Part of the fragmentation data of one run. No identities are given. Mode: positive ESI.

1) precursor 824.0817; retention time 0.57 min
    199.0913; 6
    203.0508; 8
    204.0594; 6
    248.9895; 8
    573.0292; 6
    585.5967; 8
    616.6931; 5
    644.0145; 100
    645.0104; 11
    646.0018; 7
    648.7072; 8
    666.9761; 10
    699.8772; 6
    705.8544; 5
    719.0010; 5
    757.0149; 5
    759.9604; 8
    822.0601; 4

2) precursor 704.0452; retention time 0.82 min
    84.0805; 10
    200.8985; 3
    226.9514; 5
    449.9648; 2
    477.8301; 3
    491.9034; 4
    496.8342; 3
    586.7186; 2
    602.0151; 3
    613.7030; 2
    633.6910; 2
    644.0148; 100
    645.0118; 18
    665.6147; 3
    677.9736; 3

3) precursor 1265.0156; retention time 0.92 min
    644.0081; 100
    644.1048; 8
    644.8304; 6
    644.9999; 19
    703.8303; 11
    739.8118; 8
    824.8344; 7
    877.8339; 11
    899.7117; 10
    912.3586; 9
    955.3350; 6
    991.7978; 13
    1029.3224; 5
    1211.5558; 8

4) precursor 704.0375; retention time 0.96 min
    304.9453; 2
    352.9262; 3
    392.8505; 3
    396.9858; 2
    552.9881; 3
    573.6315; 2
    643.6439; 2
    643.7347; 5
    644.0096; 100
    645.0214; 16
    646.0277; 2
    681.7834; 3

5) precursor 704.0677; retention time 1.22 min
    304.8877; 3
    309.2569; 2
    386.9509; 5
    435.9255; 3
    496.8790; 4
    502.8445; 3
    502.9154; 3
    518.8548; 2
    524.7838; 3
    526.8350; 4
    561.9337; 2
    602.0264; 3
    628.8963; 3
    643.8910; 2
    644.0100; 100
    645.0103; 20
    646.0101; 10

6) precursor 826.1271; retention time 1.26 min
    135.0069; 10
    188.0703; 25
    204.0951; 10
    205.0938; 12
    331.9547; 7
    333.9431; 10
    384.8853; 10
    412.1216; 9
    540.0253; 15
    544.3841; 7
    569.7281; 8
    619.0139; 8
    622.0278; 100
    623.0228; 15
    644.0070; 30
    689.8478; 7
    704.9125; 13
    714.3755; 11

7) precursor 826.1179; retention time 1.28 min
    132.9901; 7
    175.0304; 4
    188.0653; 15
    205.0974; 54
    267.9448; 6
    284.1091; 5
    622.0299; 100
    623.0226; 13
    624.0333; 9
    625.0208; 4
    625.6111; 4
    643.9581; 4
    644.0189; 8
    646.7344; 5
    648.7896; 7
    686.7104; 6
    694.2046; 6
    720.9265; 4

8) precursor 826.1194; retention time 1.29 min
    135.0026; 5
    188.0694; 16
    189.0775; 5
    200.1012; 7
    203.0569; 18
    205.0955; 25
    206.0956; 6
    209.0773; 5
    311.0341; 7
    351.9628; 6
    420.9504; 5
    621.9568; 7
    622.0278; 100
    623.0317; 11
    644.0004; 7
    673.0480; 5
    695.2025; 5
    806.6055; 7

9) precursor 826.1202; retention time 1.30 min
    188.0719; 12
    189.0731; 12
    205.0982; 30
    206.1018; 10
    249.0611; 9
    312.8914; 5
    373.9506; 4
    477.9803; 4
    536.7877; 4
    558.9337; 4
    574.7751; 4
    621.9602; 5
    622.0279; 100
    623.0336; 16
    644.0069; 16
    659.4232; 6
    689.8977; 6
    757.8495; 5

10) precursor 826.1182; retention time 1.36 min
    170.0588; 3
    188.0721; 12
    203.0530; 2
    205.0992; 16
    207.1130; 3
    219.8563; 2
    249.0617; 4
    288.9281; 2
    357.0658; 2
    415.9851; 2
    494.7176; 4
    597.2037; 2
    604.9214; 2
    622.0355; 100
    623.0320; 14
    624.0482; 2
    644.0441; 2
    733.2635; 2

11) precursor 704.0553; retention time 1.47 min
    450.8538; 3
    455.9091; 2
    488.7233; 3
    498.9578; 3
    543.4467; 3
    601.3012; 7
    644.0127; 100
    645.0169; 15
    645.0663; 7
    657.7603; 4
    681.0922; 2
    695.9644; 3

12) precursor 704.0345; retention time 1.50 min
    84.0781; 2
    86.0912; 4
    322.8704; 2
    512.7987; 2
    567.0803; 4
    623.0427; 6
    643.8997; 2
    644.0079; 100
    644.9641; 2
    645.0135; 14
    646.0498; 3
    646.1468; 3
    646.2984; 2
    685.9834; 4

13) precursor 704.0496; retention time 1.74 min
    145.0453; 4
    151.0397; 3
    438.9807; 3
    453.0372; 3
    479.7680; 3
    504.8530; 4
    512.8727; 3
    555.8810; 3
    569.8781; 3
    584.9627; 3
    616.8134; 3
    643.6228; 4
    644.0104; 100
    644.2745; 5
    644.9615; 2
    645.0194; 14
    646.0233; 10
    648.3478; 3

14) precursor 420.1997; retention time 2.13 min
    90.9756; 8
    134.0757; 10
    174.8639; 5
    177.1874; 5
    199.1082; 4
    201.1303; 5
    244.1705; 31
    245.1692; 5
    251.0073; 4
    276.0202; 4
    296.9894; 5
    313.1964; 4
    315.9946; 8
    344.8207; 8
    356.1924; 6
    357.2140; 7
    374.9243; 5
    420.2054; 100

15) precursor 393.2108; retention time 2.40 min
    86.0953; 5
    136.0601; 4
    158.9721; 2
    162.1872; 6
    184.1001; 3
    212.9193; 4
    288.9652; 2
    291.0015; 2
    319.0131; 4
    326.8515; 3
    332.9189; 4
    391.0015; 3
    391.4003; 5
    393.2090; 100

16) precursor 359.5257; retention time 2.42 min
    84.0796; 8
    86.0576; 9
    120.0800; 92
    127.0903; 8
    141.1137; 8
    170.1071; 16
    175.1189; 13
    205.1148; 8
    210.1240; 100
    217.1003; 8
    217.1309; 11
    227.1597; 8
    305.1583; 22
    320.6664; 10
    322.1859; 31
    329.6716; 9
    338.1647; 10
    353.8588; 21

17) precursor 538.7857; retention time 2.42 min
    163.0375; 7
    237.1309; 6
    254.1526; 6
    300.9182; 6
    360.0970; 8
    363.1103; 6
    387.1729; 5
    388.8737; 8
    391.1005; 6
    396.6902; 11
    412.9847; 6
    416.0260; 9
    507.7867; 7
    530.7665; 8
    533.9067; 6
    536.3049; 9
    536.6337; 7
    538.7832; 100

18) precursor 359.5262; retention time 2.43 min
    86.0599; 29
    120.0812; 100
    121.0838; 16
    144.1178; 13
    157.1085; 19
    158.0905; 15
    170.1112; 18
    175.1197; 24
    184.1169; 12
    210.1258; 48
    211.0874; 12
    254.1607; 13
    281.1698; 12
    307.1573; 33
    308.1557; 12
    322.1908; 71
    329.6684; 42
    353.8565; 33

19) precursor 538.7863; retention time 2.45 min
    158.0051; 9
    271.0290; 100
    321.9687; 7
    326.8841; 8
    342.0907; 9
    453.9105; 12
    454.9455; 9
    457.0752; 8
    462.9740; 7
    478.9400; 8
    481.0248; 8
    494.4067; 7
    497.1997; 9
    502.4817; 8
    503.0103; 7
    508.9472; 7
    514.7831; 13
    538.7809; 16

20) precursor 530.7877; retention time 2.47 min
    157.1102; 8
    159.1636; 3
    175.1156; 4
    302.1436; 3
    308.9783; 4
    329.0840; 3
    332.9916; 3
    342.9917; 2
    345.0095; 5
    352.8999; 3
    364.2168; 2
    402.1977; 3
    408.2370; 3
    501.7579; 3
    501.9546; 3
    521.8564; 2
    522.7717; 8
    530.7864; 100

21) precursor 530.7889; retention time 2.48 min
    135.0012; 3
    157.1332; 3
    205.0987; 2
    252.1284; 3
    310.0131; 2
    362.1982; 5
    364.2192; 3
    371.2042; 3
    408.2395; 2
    416.2314; 3
    430.8395; 3
    445.9492; 2
    453.1368; 2
    458.2381; 2
    501.2542; 2
    522.2726; 4
    522.7709; 3
    530.7870; 100

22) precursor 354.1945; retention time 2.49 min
    112.0881; 12
    120.0797; 100
    121.0844; 10
    162.1146; 18
    175.1180; 26
    176.1122; 12
    190.0986; 11
    195.1132; 8
    210.1238; 39
    254.1592; 19
    264.1537; 12
    299.1606; 8
    312.6698; 12
    318.1546; 7
    321.6729; 22
    322.1868; 58
    348.1882; 34
    348.8570; 8

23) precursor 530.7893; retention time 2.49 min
    102.0573; 4
    209.1405; 4
    215.0249; 4
    245.0910; 5
    260.1385; 5
    263.1362; 4
    285.9769; 4
    324.8930; 4
    341.9980; 5
    343.0040; 5
    375.1475; 5
    388.8860; 4
    402.2135; 6
    419.2470; 4
    501.6008; 4
    505.9848; 5
    522.7735; 12
    530.7858; 100

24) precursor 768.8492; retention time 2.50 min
    159.0765; 5
    187.0706; 15
    274.1057; 6
    313.1151; 6
    415.1622; 5
    433.1723; 6
    445.2521; 12
    460.1722; 6
    574.2900; 15
    628.2986; 5
    633.2135; 5
    645.3274; 21
    646.3432; 9
    758.3999; 6
    759.4121; 9
    759.8392; 5
    766.2142; 6
    768.8483; 100

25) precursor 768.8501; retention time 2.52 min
    116.0716; 4
    159.0733; 7
    176.1222; 4
    187.0706; 9
    313.1164; 4
    331.2046; 8
    428.1498; 4
    445.2551; 11
    460.1600; 7
    574.2930; 7
    632.2145; 4
    639.8624; 4
    645.3378; 18
    667.8581; 4
    678.2560; 4
    758.4129; 11
    760.3454; 7
    768.8493; 100

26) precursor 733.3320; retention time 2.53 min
    136.0759; 16
    182.0830; 43
    183.0858; 14
    203.0782; 18
    239.0996; 31
    242.1376; 10
    260.0901; 11
    307.1367; 10
    353.1586; 9
    433.7357; 10
    456.7297; 8
    600.7787; 9
    632.2897; 13
    645.3345; 14
    646.3326; 13
    711.3870; 8
    728.3555; 10
    733.3276; 100

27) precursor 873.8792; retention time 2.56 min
    161.0066; 13
    186.0784; 12
    213.0974; 12
    275.1001; 10
    313.1223; 10
    342.0856; 11
    346.1280; 10
    490.1263; 11
    497.1889; 10
    644.0128; 14
    657.3232; 13
    666.2667; 12
    674.3351; 13
    706.3185; 10
    795.3904; 13
    864.8661; 22
    865.0116; 13
    873.8724; 100

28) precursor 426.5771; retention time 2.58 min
    89.0600; 46
    110.0705; 68
    120.0801; 74
    129.0942; 30
    138.0645; 33
    171.1131; 33
    176.8709; 40
    186.0148; 48
    216.8687; 38
    227.1172; 37
    228.1131; 34
    244.1310; 37
    252.1110; 38
    257.1420; 100
    259.1556; 53
    285.1384; 98
    394.2144; 31
    414.1904; 78

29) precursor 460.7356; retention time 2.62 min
    120.0797; 16
    204.9479; 10
    207.1118; 10
    263.1394; 100
    264.1441; 37
    329.6714; 10
    330.1651; 13
    350.1711; 31
    351.1684; 13
    363.7068; 12
    370.1974; 15
    376.4476; 10
    377.1740; 13
    378.1974; 12
    378.6972; 23
    379.2115; 13
    417.0437; 12
    451.7272; 10

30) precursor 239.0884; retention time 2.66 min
    120.0803; 12
    159.0615; 7
    166.0891; 10
    170.0109; 6
    192.1070; 11
    219.9729; 8
    239.0879; 100

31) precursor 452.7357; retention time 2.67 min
    117.9937; 10
    121.0806; 10
    126.0573; 14
    185.0927; 10
    228.1479; 10
    239.0895; 13
    263.1387; 100
    264.1525; 22
    301.0633; 10
    319.1814; 10
    322.6704; 11
    323.9437; 10
    350.1745; 23
    351.1797; 10
    370.1950; 10
    380.2480; 11
    408.2334; 24
    452.7413; 18

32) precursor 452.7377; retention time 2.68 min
    120.0807; 8
    185.0971; 6
    195.1117; 6
    252.1362; 6
    254.1603; 7
    263.1379; 100
    264.1464; 13
    312.6647; 11
    321.6698; 8
    350.1642; 18
    361.1924; 7
    361.6912; 8
    370.2007; 10
    370.6992; 14
    408.2339; 7
    443.7318; 17
    444.2381; 5
    452.7377; 32

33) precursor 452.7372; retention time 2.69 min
    115.0884; 6
    237.1341; 6
    254.1562; 6
    263.1390; 100
    264.1402; 12
    290.1726; 4
    308.1707; 4
    326.2784; 4
    327.2776; 6
    348.1916; 4
    350.1822; 5
    361.1863; 6
    370.2004; 12
    370.7046; 11
    371.2025; 4
    435.3290; 7
    443.7350; 7
    452.7395; 16

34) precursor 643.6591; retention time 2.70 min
    173.1329; 95
    201.9732; 71
    225.0922; 68
    259.1025; 59
    332.9402; 61
    362.8165; 66
    366.1983; 54
    536.0535; 79
    569.2451; 100
    572.3138; 52
    578.5978; 61
    603.0331; 77
    610.2794; 57
    626.2281; 59
    640.9790; 80
    641.0343; 77
    641.2974; 64
    641.4976; 50

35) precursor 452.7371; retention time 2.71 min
    120.0793; 8
    192.1105; 5
    207.1158; 5
    238.9981; 5
    263.1399; 100
    264.1455; 15
    321.6677; 10
    347.2021; 7
    350.1633; 9
    361.1977; 13
    370.1952; 11
    371.1967; 6
    378.2588; 5
    394.9649; 5
    436.3346; 5
    442.2438; 6
    443.7350; 16
    452.7379; 17

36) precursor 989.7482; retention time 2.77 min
    166.1215; 9
    190.0840; 20
    221.1281; 12
    350.1413; 9
    368.1022; 100
    369.1002; 21
    370.1011; 12
    387.0818; 15
    614.1844; 9
    628.8612; 11
    782.8195; 11
    794.9043; 10
    827.8254; 10
    869.0048; 9
    917.2322; 12
    924.2036; 9
    924.4575; 12
    989.7423; 71

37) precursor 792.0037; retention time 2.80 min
    197.0996; 17
    207.1121; 17
    263.1385; 42
    264.1398; 27
    283.1431; 17
    464.2182; 29
    505.0782; 32
    528.2600; 18
    528.7837; 17
    563.2750; 19
    577.7662; 30
    705.3951; 17
    721.9471; 24
    766.7856; 17
    781.0788; 31
    788.2004; 28
    788.5774; 20
    791.9934; 100

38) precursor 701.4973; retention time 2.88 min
    270.9834; 6
    317.1135; 6
    449.0405; 6
    454.2509; 7
    470.7749; 10
    483.3225; 10
    486.9947; 8
    517.9415; 6
    518.9142; 6
    524.7886; 8
    538.5056; 7
    578.9601; 8
    601.8937; 6
    635.8057; 7
    644.0132; 100
    645.0132; 8
    646.1040; 11
    701.4899; 86

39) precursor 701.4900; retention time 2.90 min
    262.9859; 8
    327.2400; 7
    328.8549; 6
    500.1776; 5
    500.7534; 6
    525.0150; 6
    530.8429; 6
    537.9662; 7
    544.7580; 6
    555.3350; 5
    577.7070; 7
    631.0107; 9
    641.1547; 6
    644.0087; 100
    645.0021; 17
    685.0382; 6
    689.6592; 11
    701.4968; 35

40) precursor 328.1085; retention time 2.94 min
    127.1182; 15
    138.0112; 9
    150.0918; 25
    151.0995; 10
    168.0973; 15
    181.0421; 10
    203.0632; 12
    217.1198; 12
    223.0977; 8
    226.9661; 10
    227.1186; 25
    263.0421; 11
    270.1300; 14
    270.9573; 13
    290.9843; 11
    294.1490; 8
    295.1318; 10
    328.1134; 100

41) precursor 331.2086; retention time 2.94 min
    127.0353; 13
    145.0978; 10
    150.0768; 10
    168.0999; 10
    172.9782; 15
    182.0646; 10
    187.0982; 7
    197.0676; 6
    231.0564; 7
    238.9341; 9
    249.0844; 8
    271.2033; 7
    329.1164; 9
    331.2057; 100

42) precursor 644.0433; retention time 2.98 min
    162.0441; 50
    175.0346; 71
    261.1230; 59
    328.8494; 41
    378.9514; 66
    403.1123; 68
    420.0743; 50
    424.9993; 46
    454.8503; 43
    480.8192; 43
    541.0273; 79
    563.0362; 75
    566.4821; 77
    579.9445; 43
    587.2424; 41
    602.0257; 100
    609.6821; 61
    620.8906; 39

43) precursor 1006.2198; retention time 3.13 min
    149.0185; 11
    157.1305; 8
    441.1332; 10
    644.0061; 100
    645.0106; 12
    676.5601; 9
    815.0031; 7
    816.2361; 11
    821.1697; 12
    844.9340; 7
    852.8721; 9
    908.0099; 7
    931.5053; 9
    933.2559; 14
    954.4448; 14
    986.3156; 16
    999.8489; 16
    1000.1761; 11

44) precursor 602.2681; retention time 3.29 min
    83.0216; 10
    197.0951; 9
    229.0298; 8
    239.0290; 10
    268.9613; 8
    271.1370; 11
    283.1096; 7
    299.1404; 100
    300.1478; 34
    301.1405; 9
    303.1333; 37
    447.4241; 11
    459.0987; 9
    475.8492; 9
    524.9204; 8
    531.0993; 13
    543.1562; 12
    584.2958; 12

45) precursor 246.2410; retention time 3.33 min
    83.0174; 100
    88.0750; 72
    144.9900; 63
    147.1142; 74
    177.9665; 89
    205.0759; 59
    219.0661; 39
    224.0165; 76
    227.1396; 52
    228.2318; 93

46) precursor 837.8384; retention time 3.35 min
    187.1421; 43
    215.1477; 11
    238.0928; 12
    249.1185; 12
    284.1543; 13
    286.1876; 16
    328.2253; 26
    343.2075; 100
    344.2046; 14
    392.2037; 17
    427.2881; 17
    452.9713; 12
    469.2676; 15
    588.3306; 13
    706.2657; 14
    831.4069; 15
    833.5651; 15
    833.9001; 23

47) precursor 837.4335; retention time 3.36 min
    129.0995; 12
    187.1452; 31
    215.1392; 50
    228.1333; 11
    245.1268; 18
    272.1689; 11
    328.2268; 46
    343.2111; 100
    377.1882; 14
    427.2965; 14
    489.2684; 11
    567.2515; 11
    574.3577; 16
    651.8600; 15
    793.7411; 22
    814.3580; 13
    835.2841; 19
    837.4337; 14

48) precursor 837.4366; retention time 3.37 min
    187.1410; 28
    188.1458; 9
    215.1380; 46
    217.1337; 13
    228.1331; 19
    277.1239; 17
    283.2025; 10
    328.2231; 26
    343.2086; 100
    344.2051; 31
    346.2024; 11
    360.2306; 9
    427.2886; 16
    530.2974; 11
    574.3653; 10
    749.3543; 9
    782.4196; 9
    799.6559; 11

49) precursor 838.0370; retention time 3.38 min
    187.1437; 28
    215.1380; 24
    216.1405; 7
    228.1372; 8
    272.1757; 8
    277.1148; 6
    328.2239; 18
    343.2065; 100
    344.2133; 13
    356.1949; 7
    358.2101; 9
    409.2958; 7
    427.2931; 9
    489.2645; 6
    547.2853; 7
    632.3077; 8
    644.0205; 6
    838.0270; 14

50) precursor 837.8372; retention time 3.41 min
    187.1431; 37
    215.1384; 24
    216.1412; 11
    245.1204; 8
    248.1445; 9
    272.1725; 19
    277.1163; 14
    284.1671; 11
    328.2247; 19
    329.2239; 10
    343.2084; 100
    344.2127; 16
    345.2156; 8
    762.1472; 8
    782.4077; 13
    792.7518; 8
    795.2111; 10
    837.8301; 20

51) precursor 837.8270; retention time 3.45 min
    163.0223; 11
    187.1441; 39
    215.1391; 17
    217.1338; 35
    240.0979; 13
    245.1327; 14
    254.1558; 12
    302.1203; 17
    328.2233; 27
    343.2063; 100
    344.2074; 13
    402.2630; 13
    461.2796; 14
    544.2482; 11
    623.3862; 23
    761.0383; 11
    794.8027; 11
    813.3804; 11

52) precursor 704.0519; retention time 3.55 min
    80.9481; 14
    139.0310; 7
    173.0950; 8
    258.8153; 11
    277.1734; 7
    332.8152; 7
    391.4606; 9
    519.2772; 7
    596.2084; 9
    600.0512; 8
    600.7255; 7
    632.0126; 7
    634.5236; 8
    643.5391; 7
    643.8833; 7
    644.0129; 100
    645.0129; 11
    698.9954; 7

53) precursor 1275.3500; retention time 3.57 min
    133.0606; 46
    165.1011; 47
    230.1134; 47
    553.2490; 41
    1183.2384; 61
    1186.4376; 98
    1186.5535; 51
    1190.1138; 53
    1213.9551; 51
    1214.4421; 47
    1246.6636; 100
    1253.2886; 61
    1262.2092; 54
    1264.3533; 52
    1270.2031; 44
    1271.6539; 45
    1272.5831; 52
    1273.0844; 43

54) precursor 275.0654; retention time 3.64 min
    243.0859; 2
    248.0435; 2
    256.1627; 2
    257.1629; 1
    265.0789; 3
    273.2842; 1
    275.0655; 100

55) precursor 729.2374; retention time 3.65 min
    269.0490; 5
    275.0632; 3
    287.0597; 5
    305.0695; 3
    323.0789; 5
    499.1453; 35
    500.1454; 9
    517.1534; 100
    518.1565; 33
    519.1599; 8
    540.1691; 2

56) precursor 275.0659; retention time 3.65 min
    186.1028; 3
    230.2547; 4
    242.1722; 4
    275.0643; 100

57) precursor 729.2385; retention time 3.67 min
    239.0362; 3
    241.0211; 3
    269.0529; 4
    275.0650; 4
    287.0631; 3
    288.0844; 3
    305.0657; 3
    323.0750; 7
    448.0855; 3
    499.1026; 7
    499.1492; 29
    499.2819; 3
    500.1455; 18
    516.1494; 3
    517.1544; 100
    518.1581; 52
    519.1591; 5
    521.1414; 3

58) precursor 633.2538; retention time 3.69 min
    122.9490; 16
    221.1086; 9
    222.1113; 11
    244.0938; 11
    284.1140; 14
    299.1362; 68
    300.1363; 11
    301.1295; 9
    327.1351; 9
    394.0542; 11
    504.9793; 10
    507.0949; 11
    539.0908; 9
    570.2370; 12
    598.0704; 9
    607.1337; 11
    631.2632; 11
    633.2544; 100

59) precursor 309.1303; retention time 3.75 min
    115.0504; 4
    163.1115; 5
    165.0855; 5
    200.8592; 4
    247.1075; 5
    270.1255; 6
    272.0273; 5
    288.1455; 5
    291.2014; 6
    306.8465; 3
    307.1799; 9
    307.2065; 5
    309.1330; 100

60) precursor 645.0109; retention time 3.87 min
    302.8718; 24
    332.0210; 23
    389.8918; 22
    466.2724; 35
    472.3431; 24
    493.9668; 28
    501.0962; 25
    502.9480; 34
    510.9095; 29
    529.9681; 34
    546.8282; 29
    550.8555; 22
    556.7968; 26
    565.1295; 33
    577.0198; 32
    607.0743; 38
    643.3193; 30
    645.0073; 100

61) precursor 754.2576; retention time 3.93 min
    197.1107; 9
    286.1284; 16
    293.9916; 9
    299.1408; 100
    300.1503; 9
    317.0949; 11
    329.1100; 12
    335.0928; 8
    438.1143; 20
    450.1139; 56
    468.1234; 15
    573.8291; 9
    584.2008; 13
    584.2645; 95
    585.2643; 55
    586.2769; 16
    736.2506; 15
    737.2639; 12

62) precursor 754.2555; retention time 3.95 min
    226.1010; 9
    226.9494; 9
    230.1213; 9
    283.1481; 9
    299.1367; 69
    317.0980; 9
    318.1009; 10
    342.2270; 10
    450.1144; 36
    451.1206; 18
    468.1257; 12
    494.9831; 10
    518.7943; 11
    530.9090; 9
    548.0964; 9
    584.2616; 100
    585.2654; 27
    737.2543; 14

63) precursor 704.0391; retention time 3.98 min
    80.9463; 8
    82.9417; 10
    87.1002; 12
    287.1470; 11
    299.1567; 10
    341.1988; 10
    345.1359; 8
    418.1416; 21
    418.7867; 8
    419.1452; 8
    450.9797; 11
    475.0341; 12
    511.2039; 8
    547.3065; 9
    608.2044; 9
    612.9656; 12
    622.8916; 9
    644.0144; 100

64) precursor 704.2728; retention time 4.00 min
    333.9317; 6
    360.0360; 7
    375.0625; 9
    404.6878; 8
    418.1472; 15
    437.1857; 7
    514.7590; 7
    523.9639; 8
    542.6953; 8
    545.9050; 7
    545.9673; 8
    573.0212; 7
    573.2808; 12
    579.7271; 7
    587.9492; 8
    644.0173; 100
    645.0029; 12
    680.5538; 8

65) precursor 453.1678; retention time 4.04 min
    264.1102; 9
    291.1898; 12
    292.1908; 8
    313.2060; 7
    320.7932; 6
    352.8845; 4
    361.0088; 5
    398.7780; 8
    415.1396; 5
    415.3217; 8
    448.6746; 5
    453.1680; 100

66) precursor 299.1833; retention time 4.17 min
    218.8705; 6
    240.2363; 6
    248.8831; 5
    299.1810; 100

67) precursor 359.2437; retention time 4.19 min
    95.0846; 12
    141.0202; 10
    188.9427; 9
    223.8996; 10
    263.2019; 8
    301.1780; 9
    339.2787; 6
    340.2842; 6
    342.2430; 6
    342.3138; 6
    354.8479; 7
    357.2103; 8
    357.2817; 17
    359.2402; 100

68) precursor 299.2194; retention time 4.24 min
    178.8944; 8
    219.2076; 7
    226.0388; 7
    253.1824; 7
    257.1135; 10
    263.2171; 14
    268.0004; 8
    281.1984; 7
    299.2203; 100

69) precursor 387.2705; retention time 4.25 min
    80.9435; 7
    117.0318; 7
    256.8889; 7
    274.1428; 7
    317.0970; 8
    322.9872; 8
    344.3103; 7
    349.1733; 6
    350.2974; 4
    385.2188; 5
    387.2689; 100

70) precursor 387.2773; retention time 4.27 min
    82.0635; 90
    217.0854; 100
    241.1841; 95
    269.1057; 98
    304.9829; 54
    322.7126; 90
    351.1792; 83
    361.0261; 59
    385.1428; 46

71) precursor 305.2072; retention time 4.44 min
    132.9832; 4
    135.0018; 8
    226.1831; 6
    226.9640; 8
    249.2219; 8
    289.2162; 5
    305.2079; 100

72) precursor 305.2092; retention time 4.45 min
    134.9626; 7
    184.8839; 8
    212.2317; 7
    244.7860; 5
    295.6790; 8
    305.2072; 100

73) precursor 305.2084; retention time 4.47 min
    82.9455; 5
    133.9626; 17
    192.9400; 9
    212.2384; 7
    230.8746; 8
    236.9039; 6
    264.9180; 10
    273.1819; 6
    303.3148; 9
    305.2102; 100

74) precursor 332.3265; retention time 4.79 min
    91.0551; 9
    119.0846; 5
    136.1152; 10
    139.1096; 8
    192.1084; 7
    240.2645; 6
    241.2762; 11
    267.1195; 5
    271.2437; 6
    286.2271; 8
    289.1972; 6
    307.2135; 8
    312.2795; 6
    332.3308; 100

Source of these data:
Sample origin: Homo sapiens
Instrument: maXis
Project: DrugMetabolism
